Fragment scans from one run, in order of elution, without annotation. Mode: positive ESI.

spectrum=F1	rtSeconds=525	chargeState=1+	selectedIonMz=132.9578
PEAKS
  (88.993,999)
  (101.053,722)
  (87.103,249)
  (86.098,213)
  (105.116,144)
  (88.058,76)
  (90.042,41)

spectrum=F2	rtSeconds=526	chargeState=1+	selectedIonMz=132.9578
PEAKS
  (88.994,999)
  (101.013,825)
  (87.098,240)
  (86.111,236)
  (105.084,206)
  (88.065,104)
  (115.093,92)
  (90.075,47)

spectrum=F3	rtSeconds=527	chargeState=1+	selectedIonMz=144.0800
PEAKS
  (112.148,999)
  (98.125,556)
  (127.049,545)
  (126.170,535)
  (101.042,166)
  (102.106,137)
  (111.123,94)
  (115.120,85)
  (118.101,63)
  (113.080,60)
  (103.043,41)

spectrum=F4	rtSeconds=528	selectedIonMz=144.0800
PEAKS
  (127.094,999)
  (112.069,919)
  (117.146,614)
  (98.063,556)
  (84.094,452)
  (99.100,360)
  (126.093,288)
  (116.099,270)
  (101.055,196)
  (99.975,123)
  (102.129,85)
  (118.126,72)
  (128.115,57)
  (134.033,57)

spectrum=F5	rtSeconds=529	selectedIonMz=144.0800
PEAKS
  (117.024,999)
  (127.075,958)
  (99.101,337)
  (101.081,120)
  (126.110,116)
  (115.068,101)
  (102.124,57)

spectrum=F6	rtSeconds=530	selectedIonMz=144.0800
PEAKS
  (127.031,999)
  (117.050,729)
  (99.070,318)
  (112.151,297)
  (126.125,68)
  (100.013,53)
  (115.068,53)

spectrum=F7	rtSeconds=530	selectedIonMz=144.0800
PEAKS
  (127.127,999)
  (112.125,276)
  (99.133,271)
  (116.154,223)
  (102.114,82)
  (128.044,69)

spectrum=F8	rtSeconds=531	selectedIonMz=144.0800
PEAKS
  (127.137,999)
  (117.119,494)
  (112.085,406)
  (126.076,171)
  (102.009,70)
  (101.039,59)

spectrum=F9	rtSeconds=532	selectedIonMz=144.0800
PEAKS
  (127.070,999)
  (117.152,275)
  (112.120,236)
  (102.086,69)
  (116.122,61)

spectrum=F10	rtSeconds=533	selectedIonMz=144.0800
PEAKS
  (127.154,999)
  (99.093,233)
  (84.079,191)
  (126.155,136)
  (115.027,62)
  (128.137,50)
  (100.979,46)

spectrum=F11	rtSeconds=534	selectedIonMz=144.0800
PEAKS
  (127.090,999)
  (99.137,370)
  (112.152,341)
  (117.083,292)
  (126.123,77)

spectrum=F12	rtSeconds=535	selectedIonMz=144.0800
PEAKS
  (127.114,999)
  (112.076,413)
  (84.106,177)
  (117.147,163)
  (125.973,87)
  (84.913,76)
  (101.122,48)

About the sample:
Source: Homo sapiens
Mass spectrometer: LTQ Orbitrap Velos (Thermo Scientific)
Preparation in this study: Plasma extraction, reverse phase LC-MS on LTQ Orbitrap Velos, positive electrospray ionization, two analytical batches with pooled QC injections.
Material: maternal plasma
Title: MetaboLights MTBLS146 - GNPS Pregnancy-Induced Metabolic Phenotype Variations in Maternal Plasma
